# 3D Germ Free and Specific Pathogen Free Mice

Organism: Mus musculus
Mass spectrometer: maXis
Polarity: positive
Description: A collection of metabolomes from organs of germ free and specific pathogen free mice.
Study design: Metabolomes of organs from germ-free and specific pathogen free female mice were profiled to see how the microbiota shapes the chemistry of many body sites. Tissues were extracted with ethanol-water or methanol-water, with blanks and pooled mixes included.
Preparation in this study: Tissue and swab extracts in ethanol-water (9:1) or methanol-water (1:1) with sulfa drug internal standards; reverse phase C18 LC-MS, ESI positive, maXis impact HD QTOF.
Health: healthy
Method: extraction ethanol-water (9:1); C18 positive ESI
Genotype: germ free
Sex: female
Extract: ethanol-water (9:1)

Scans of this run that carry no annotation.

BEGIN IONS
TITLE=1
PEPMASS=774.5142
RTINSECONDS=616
86.0940 5
184.0757 17
184.1196 5
185.1177 5
262.1927 4
275.2061 5
334.1694 6
408.2351 6
421.2458 5
580.4323 5
586.8337 4
654.4540 5
662.3869 5
713.4911 8
714.4880 6
771.5080 6
772.4965 15
774.5118 100
END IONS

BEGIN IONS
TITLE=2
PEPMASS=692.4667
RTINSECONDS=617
97.0750 19
139.0487 19
191.9016 20
205.0846 22
217.0816 19
251.0919 25
269.1039 30
284.8143 25
519.0454 21
563.4042 20
581.3521 19
610.4603 19
632.4384 46
632.5522 22
633.4353 28
689.4772 45
690.4686 28
692.4661 100
END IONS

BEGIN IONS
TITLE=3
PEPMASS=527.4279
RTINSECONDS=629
96.9261 19
184.8862 32
189.1253 13
190.9092 17
222.8805 13
224.8614 13
239.0342 12
307.0805 17
357.1568 23
358.1535 19
392.9770 15
404.3520 14
441.2361 16
457.3777 15
484.9644 16
524.2933 17
525.4020 13
527.4297 100
END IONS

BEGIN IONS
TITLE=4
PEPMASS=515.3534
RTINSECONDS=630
132.1054 16
144.9799 13
162.9459 14
183.0567 13
196.1634 13
219.1775 12
251.0504 13
251.1642 12
257.2621 12
295.1461 12
307.1122 18
308.1090 15
363.1767 34
411.2711 12
413.2746 12
513.2686 12
513.4174 19
515.3532 100
END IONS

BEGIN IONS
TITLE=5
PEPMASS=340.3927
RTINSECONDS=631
97.1000 14
110.1013 8
121.0987 12
123.0446 14
130.9991 14
164.8693 12
184.8882 7
229.1403 8
244.0909 13
267.9229 5
282.3104 11
284.2984 10
338.2389 10
340.3926 100
END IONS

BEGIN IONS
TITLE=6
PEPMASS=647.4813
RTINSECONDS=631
149.1351 11
200.0826 14
229.9023 14
264.1165 11
334.8257 12
335.2285 17
343.1445 16
369.1870 12
391.2534 21
409.1936 14
433.2910 11
441.3096 13
463.1760 13
520.3752 15
570.4111 13
643.4481 11
645.4835 23
647.4841 100
END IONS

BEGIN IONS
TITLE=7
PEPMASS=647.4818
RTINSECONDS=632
184.8870 10
213.1130 11
268.2943 11
269.2524 11
284.8180 12
302.8066 12
302.8343 12
316.8825 12
335.2211 17
351.2901 14
371.1609 10
391.2415 16
471.3148 14
493.4134 12
602.5033 11
644.4998 14
645.4813 11
647.4814 100
END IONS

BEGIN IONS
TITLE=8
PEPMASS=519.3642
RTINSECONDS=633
55.9343 12
87.0464 19
162.9993 12
164.9466 14
232.9727 14
234.1545 13
235.1624 14
307.7534 13
327.2502 14
396.1045 13
407.2404 26
453.3145 15
473.3858 13
516.3519 23
517.2972 15
517.3751 15
517.4342 25
519.3660 100
END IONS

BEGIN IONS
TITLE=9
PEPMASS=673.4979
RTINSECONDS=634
95.0508 12
108.0838 12
184.9000 11
211.0612 14
224.9510 10
319.2162 12
335.2202 12
353.2276 10
371.2540 10
377.2377 10
391.2532 19
407.3036 10
415.1400 11
447.7071 12
464.3040 12
585.9815 10
594.3892 12
673.5015 100
END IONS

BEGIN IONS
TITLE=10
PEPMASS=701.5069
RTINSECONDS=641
89.0609 10
139.0721 9
173.1624 12
177.1190 11
208.8864 10
339.2838 9
353.7994 10
375.1992 17
501.8447 9
534.3920 9
537.7426 10
589.3841 13
647.4615 15
648.4087 12
683.4451 12
698.4588 14
698.9682 16
701.5080 100
END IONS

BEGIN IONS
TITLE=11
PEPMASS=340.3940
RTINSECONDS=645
88.0789 15
121.1038 15
125.1045 16
149.0947 14
158.1607 10
204.1334 8
211.1423 12
227.0252 8
247.2548 11
295.1912 20
296.2816 7
338.2811 9
340.3936 100
END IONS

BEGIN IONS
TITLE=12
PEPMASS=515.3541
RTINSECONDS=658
105.0324 16
123.0758 11
176.0620 11
184.8900 12
197.0942 15
198.9936 12
204.0986 14
231.0919 11
233.0755 17
256.2699 13
285.8190 14
337.8086 12
345.1220 12
379.9910 12
432.9198 14
453.7793 11
513.4072 19
515.3546 100
END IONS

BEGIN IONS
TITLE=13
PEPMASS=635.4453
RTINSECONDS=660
176.0719 8
191.1033 7
217.0862 9
223.0695 7
236.1651 8
254.2838 12
411.1860 13
448.3610 7
449.2468 8
449.3676 8
482.5157 15
508.5843 7
510.5522 7
521.3026 19
523.3212 25
569.3879 8
633.4296 69
635.4467 100
END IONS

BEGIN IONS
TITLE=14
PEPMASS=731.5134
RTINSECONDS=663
87.0463 52
166.1254 58
184.0728 76
200.1283 64
206.1351 80
206.1543 61
235.1607 95
270.9681 53
273.2339 50
322.7166 58
323.2561 64
331.2513 61
468.1579 50
561.4042 50
613.4101 50
686.4425 56
727.4701 58
728.5042 100
END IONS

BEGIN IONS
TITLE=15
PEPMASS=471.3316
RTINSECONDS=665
149.9918 9
175.1486 13
184.8934 10
262.9694 9
290.0601 12
302.1117 11
329.1270 10
329.1739 18
339.1594 10
343.1172 10
357.1507 13
386.2411 10
409.3772 14
429.2235 10
468.5508 9
469.3191 13
469.3902 17
471.3291 100
END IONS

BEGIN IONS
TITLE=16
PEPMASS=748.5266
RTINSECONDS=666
87.0296 8
164.0132 8
170.9848 8
173.1151 8
184.0651 8
248.8569 8
267.1530 9
304.9902 9
333.1808 9
442.2709 15
461.3524 8
554.4039 12
604.5309 8
634.4271 8
636.4218 12
688.5156 23
689.5024 10
748.5315 100
END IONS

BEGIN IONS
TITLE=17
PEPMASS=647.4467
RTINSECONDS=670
211.0594 29
282.3226 19
304.1495 13
304.1731 15
315.2006 12
322.1669 13
350.1602 28
378.2235 23
406.2180 13
434.2913 14
475.3080 14
535.3211 15
536.3320 16
587.4135 19
587.5529 12
645.4722 13
645.5337 14
647.4475 100
END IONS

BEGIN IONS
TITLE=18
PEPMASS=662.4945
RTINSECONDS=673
87.0472 18
143.0119 13
254.2799 22
258.8810 13
277.1349 16
321.1508 22
324.2181 13
337.1806 16
405.1836 13
421.2410 13
426.9846 12
447.3490 13
523.4649 12
525.2994 14
550.3663 29
659.5026 19
659.5508 14
662.5018 100
END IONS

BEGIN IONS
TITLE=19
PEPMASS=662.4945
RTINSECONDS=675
59.0677 11
117.0947 8
134.0293 12
147.0819 10
216.9175 9
222.8658 8
353.2424 8
420.3000 11
421.2964 10
439.2051 8
449.2941 10
494.1526 8
499.3673 10
530.4243 10
550.3672 25
551.3817 8
660.5266 10
662.4941 100
END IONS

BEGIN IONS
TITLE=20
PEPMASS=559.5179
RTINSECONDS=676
104.9960 18
133.1128 21
158.9635 37
184.8959 18
242.8484 17
316.1411 20
327.2108 19
359.1366 17
372.1665 20
385.1827 19
407.4083 19
432.4207 17
513.3775 18
515.3118 22
556.9260 18
557.3135 20
557.5361 17
559.5122 100
END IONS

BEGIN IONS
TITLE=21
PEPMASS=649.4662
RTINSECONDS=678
114.0858 5
193.0524 6
195.0619 6
213.0733 16
229.0755 7
283.3220 5
286.1420 6
304.1533 5
425.2097 9
478.3230 6
535.3172 7
537.3411 13
538.3453 9
589.4556 7
646.4235 6
647.3871 6
647.4487 46
649.4644 100
END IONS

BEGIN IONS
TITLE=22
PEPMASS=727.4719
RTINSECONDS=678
200.1203 45
206.1406 34
216.9763 34
235.1566 34
261.1768 36
278.1160 38
294.1339 100
308.1550 39
388.2437 35
553.0161 38
561.4625 42
595.3256 35
600.5316 36
685.4334 91
686.4387 70
687.4366 55
725.1460 35
725.4785 56
END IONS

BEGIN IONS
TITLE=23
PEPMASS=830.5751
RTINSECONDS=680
166.0927 4
184.0775 4
313.0114 4
314.1411 4
317.1276 4
334.1650 4
337.1444 4
349.1298 4
350.1705 4
374.1513 4
559.4050 4
718.4420 5
770.5711 7
771.5529 6
774.5396 5
828.5565 6
828.6204 5
830.5721 100
END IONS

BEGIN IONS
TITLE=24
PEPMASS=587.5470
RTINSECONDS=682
82.9489 9
97.0984 10
107.9742 12
118.9735 12
162.0512 11
191.0301 10
210.0601 9
250.1288 10
251.1264 10
265.1783 13
289.1696 10
297.1267 12
323.1668 10
346.0240 12
358.1535 9
419.3034 11
585.4814 12
587.5479 100
END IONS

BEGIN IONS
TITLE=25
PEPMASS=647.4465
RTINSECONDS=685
195.0677 10
211.0607 21
213.0758 28
216.9273 9
305.1723 11
391.2773 12
443.8366 9
444.1884 9
475.3117 15
535.3226 34
536.3292 12
537.3311 14
587.4315 14
588.4198 8
588.5399 9
589.4409 10
645.4947 10
647.4496 100
END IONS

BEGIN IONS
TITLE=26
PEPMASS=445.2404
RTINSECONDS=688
93.0687 14
97.1004 15
184.8908 12
196.8652 12
199.0788 12
208.9548 13
227.1171 12
253.1112 12
286.0641 11
341.1868 18
385.1696 11
385.2710 13
391.1498 12
399.2393 32
400.2540 12
406.9856 13
443.3362 29
445.2422 100
END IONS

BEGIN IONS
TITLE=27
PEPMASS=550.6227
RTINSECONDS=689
177.1151 16
208.8907 13
215.0551 15
220.0128 13
245.1100 13
263.1283 15
299.2841 12
311.2520 12
313.1803 17
324.0016 14
389.1616 13
409.1404 14
413.2600 15
477.0400 14
477.8131 18
530.3405 15
548.6149 15
550.6284 100
END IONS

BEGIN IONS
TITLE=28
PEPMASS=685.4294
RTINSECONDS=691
85.1058 16
200.1258 16
203.1320 14
206.9018 14
215.1340 16
216.9221 20
226.9555 17
247.0904 14
306.2052 16
509.8086 14
563.4479 15
615.5018 14
616.4905 18
617.4933 15
617.5280 17
677.3956 19
683.4176 23
685.4352 100
END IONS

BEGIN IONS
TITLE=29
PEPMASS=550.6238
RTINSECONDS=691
107.0852 14
125.0191 12
137.1440 13
215.1048 18
250.9204 12
275.1384 15
281.0956 14
295.0558 16
298.3325 17
313.1841 13
315.1995 13
379.8034 12
385.0084 12
385.2152 14
484.1566 12
501.2763 12
548.3845 13
550.6243 100
END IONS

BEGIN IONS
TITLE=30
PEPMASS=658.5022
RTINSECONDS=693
193.0852 6
194.1889 6
207.0641 6
225.0720 7
226.0763 10
265.9331 6
303.0946 6
377.0792 7
432.2316 9
434.2578 8
544.3592 33
545.3656 10
546.3770 22
549.3377 6
655.4927 19
656.4855 74
656.5722 8
658.5013 100
END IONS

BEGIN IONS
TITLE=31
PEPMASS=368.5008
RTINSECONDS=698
106.1125 35
134.8571 30
135.0280 25
145.0197 30
168.2140 28
177.1293 29
183.2321 22
184.2103 25
267.9439 26
271.2244 26
283.3299 31
307.7302 22
309.1967 30
324.1964 25
324.3935 100
325.3955 68
326.3980 27
327.3037 33
END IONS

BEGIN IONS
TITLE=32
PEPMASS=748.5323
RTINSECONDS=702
117.0946 13
141.1354 13
228.0844 18
341.2079 17
524.2704 15
554.4028 16
576.3999 16
576.5062 13
636.4151 14
666.5347 27
687.4850 15
688.5126 44
689.5104 17
690.5142 13
744.5280 15
745.5406 15
746.5550 17
748.5359 100
END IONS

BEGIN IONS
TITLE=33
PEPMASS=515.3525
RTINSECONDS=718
189.1107 10
218.9469 9
263.2285 12
284.2646 14
318.7918 9
336.8178 9
347.0806 12
389.1619 9
425.3371 8
426.7855 10
449.2031 9
449.3126 17
469.3392 14
476.3981 9
513.3110 10
513.3471 15
513.4327 12
515.3524 100
END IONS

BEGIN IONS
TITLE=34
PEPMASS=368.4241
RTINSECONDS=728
90.9723 5
131.9839 4
135.0109 5
147.9964 5
175.8797 5
176.0695 7
183.1765 4
184.1732 6
200.2064 6
215.0645 5
264.2427 5
271.1310 4
310.8672 4
324.3248 28
325.3276 5
326.3375 5
330.1681 6
368.4219 100
END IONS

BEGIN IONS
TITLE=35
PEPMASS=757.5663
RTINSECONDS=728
87.0476 14
99.0846 13
160.9697 15
184.0736 40
382.8553 13
385.0794 14
389.0797 16
432.3152 14
437.8922 13
475.2758 13
512.8887 14
637.4736 14
645.4454 18
646.4369 18
648.4619 17
709.7970 14
755.5269 13
757.5672 100
END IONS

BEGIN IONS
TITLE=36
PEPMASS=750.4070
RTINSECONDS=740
106.9872 11
108.0880 12
173.1783 12
175.1327 11
203.1235 10
206.8975 11
230.0723 11
283.1275 10
324.2869 10
358.9672 12
695.3373 12
709.2678 10
709.3797 100
709.4776 10
710.3814 50
711.3867 43
712.3804 31
747.5762 13
END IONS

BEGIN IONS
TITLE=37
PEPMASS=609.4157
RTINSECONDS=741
105.0714 14
107.9703 14
158.9694 14
184.9798 14
206.9005 14
216.9248 12
219.0633 13
243.2917 14
255.2421 12
268.2955 15
283.2782 13
301.0051 15
308.9582 14
326.3163 12
334.3768 13
343.1429 16
451.8097 16
609.4157 100
END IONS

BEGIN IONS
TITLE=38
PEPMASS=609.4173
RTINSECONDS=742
88.0529 12
175.0778 10
190.0183 12
206.8893 10
220.9536 11
230.9692 12
235.1509 11
270.1387 12
271.1067 11
279.1318 11
283.2713 12
308.2986 11
355.0654 11
383.1769 10
405.9940 12
412.9408 10
607.4110 16
609.4175 100
END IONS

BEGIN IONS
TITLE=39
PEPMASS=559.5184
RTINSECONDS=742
80.9464 18
90.9779 17
150.0577 16
163.0100 14
191.0445 13
252.9704 17
258.1949 17
322.1540 15
331.1536 15
377.1693 14
406.7955 13
491.2816 17
514.9923 15
515.3196 27
522.3853 15
543.4838 19
557.3589 14
559.5182 100
END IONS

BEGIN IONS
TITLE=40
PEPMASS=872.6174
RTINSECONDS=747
87.0461 9
186.1270 11
200.1171 13
207.9988 9
232.1413 12
341.0711 9
362.1611 11
362.2420 9
368.1529 11
423.2621 9
465.0822 11
556.8157 12
807.7839 9
868.4122 10
868.6321 9
870.6069 10
870.8839 11
872.6185 100
END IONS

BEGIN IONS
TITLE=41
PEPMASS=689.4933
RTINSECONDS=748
87.0276 13
92.0378 15
124.0898 13
175.1424 14
181.0527 13
226.9531 25
242.2802 34
261.1466 13
271.9500 13
272.9692 15
283.2600 14
286.9184 13
465.2521 15
527.1998 13
577.3621 19
686.4343 19
686.5714 19
689.4900 100
END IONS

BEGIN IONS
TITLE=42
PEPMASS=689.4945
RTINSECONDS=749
98.9186 13
157.1094 11
162.9954 15
174.9559 15
175.1321 11
216.9610 12
217.0840 11
218.9242 13
221.1423 11
278.8647 11
456.9393 12
560.3918 10
577.3655 14
594.3975 11
685.4437 15
686.4304 17
686.8121 12
689.4979 100
END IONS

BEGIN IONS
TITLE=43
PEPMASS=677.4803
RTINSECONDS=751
158.9883 24
160.9545 20
179.0823 19
207.0450 18
235.0409 22
267.0874 24
279.1737 23
284.8556 21
319.0652 19
415.1675 20
424.2822 20
518.5928 21
534.4437 20
545.3865 22
551.3710 36
632.4837 20
675.6144 22
677.4773 100
END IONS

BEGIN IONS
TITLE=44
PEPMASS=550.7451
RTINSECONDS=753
75.9941 10
104.9124 12
121.0091 12
133.1124 12
152.0588 13
158.1868 17
163.0291 12
227.1393 13
233.1803 10
243.9950 11
254.7882 10
261.1390 11
275.1823 13
347.1049 10
367.3483 10
548.4630 10
548.5685 10
550.7441 100
END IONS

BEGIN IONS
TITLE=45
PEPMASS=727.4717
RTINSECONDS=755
120.9879 11
160.0764 13
227.2409 12
245.0934 13
284.9099 13
285.0139 12
287.1859 19
307.0742 12
312.7362 15
340.9810 11
405.8372 12
466.8997 11
598.5068 11
685.4413 100
686.4469 24
724.8035 11
725.4298 11
725.6566 11
END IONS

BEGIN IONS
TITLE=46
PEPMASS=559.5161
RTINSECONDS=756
90.9790 15
144.0742 14
158.9714 14
184.8956 13
197.0134 17
197.0972 16
216.9219 15
226.9468 18
235.1257 15
247.0573 16
255.0605 17
313.3088 16
327.2391 13
353.1862 15
382.9926 13
515.3131 23
557.5018 21
559.5166 100
END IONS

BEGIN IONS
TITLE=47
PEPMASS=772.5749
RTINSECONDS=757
115.0814 11
216.9170 10
226.9577 11
279.1507 11
283.0534 11
358.9251 10
385.9002 10
478.8333 11
480.7448 9
567.2604 10
570.2755 12
603.0660 12
605.0203 12
731.0340 10
760.7619 10
768.6887 10
768.7438 10
772.5690 100
END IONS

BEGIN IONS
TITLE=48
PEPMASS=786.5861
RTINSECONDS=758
87.0481 14
124.0881 24
183.0569 15
184.0739 34
226.9582 20
261.0769 23
329.2959 15
412.0756 18
425.2535 15
540.3502 14
604.4049 14
623.1829 16
675.4634 16
756.4875 18
763.8470 19
783.5109 17
784.5811 16
786.5810 100
END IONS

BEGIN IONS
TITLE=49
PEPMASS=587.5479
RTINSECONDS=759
158.9637 16
174.9927 16
186.8819 14
240.9740 13
258.8328 13
268.8484 14
282.8223 13
284.2766 14
305.0908 16
314.9396 14
317.2085 13
361.2256 14
377.1057 13
380.0064 13
420.8655 14
436.0937 14
473.3070 14
587.5486 100
END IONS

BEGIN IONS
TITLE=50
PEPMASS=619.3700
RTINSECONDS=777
151.0555 12
158.0213 12
209.0770 12
216.9234 15
247.0805 11
286.9848 12
292.9865 12
297.1729 12
338.3626 12
358.1516 19
382.7769 13
449.5322 12
573.3656 12
616.4551 11
617.3952 12
617.4770 14
617.5892 22
619.3643 100
END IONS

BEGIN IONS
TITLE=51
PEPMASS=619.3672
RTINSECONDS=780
89.0496 12
150.9814 12
156.1345 12
216.9203 14
234.1848 12
277.1582 15
310.3427 12
333.1304 16
365.1356 12
410.1527 13
413.1857 12
426.3936 13
465.3150 12
494.3777 13
522.5470 13
537.3995 12
617.4734 18
619.3637 100
END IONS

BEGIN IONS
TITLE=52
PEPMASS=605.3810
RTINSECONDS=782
143.0260 10
181.1010 9
203.1340 11
218.9182 10
221.7508 9
287.1544 10
299.0652 9
314.9570 9
331.2059 10
443.7901 9
489.1793 8
489.2805 9
537.3911 100
538.3939 31
539.3909 31
585.5372 9
603.4048 25
605.3890 11
END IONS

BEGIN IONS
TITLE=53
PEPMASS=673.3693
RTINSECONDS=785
159.1417 8
235.1560 7
269.2422 7
302.2021 7
352.2489 9
364.7593 8
418.0484 6
476.1962 9
484.3732 8
509.5550 6
525.4269 7
537.3928 100
538.3990 54
539.3954 16
540.4037 11
541.4636 7
670.5416 8
670.9356 9
END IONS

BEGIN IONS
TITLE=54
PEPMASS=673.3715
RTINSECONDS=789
90.9792 11
99.1188 9
226.9535 8
289.9111 10
294.8021 7
341.2934 7
405.3211 7
448.9749 7
536.5182 8
537.3964 100
537.4545 16
538.3991 51
539.4007 13
540.4068 8
555.8811 7
562.3441 7
670.4700 9
670.5079 8
END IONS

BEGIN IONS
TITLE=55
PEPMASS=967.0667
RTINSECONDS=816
115.9766 13
119.0385 12
177.1743 12
224.9388 11
244.9807 11
263.2975 13
273.9572 13
276.8933 15
282.8842 22
308.9014 11
742.9435 20
762.3962 14
770.1108 12
868.7305 11
922.0118 100
922.2016 13
923.0182 46
929.8659 20
END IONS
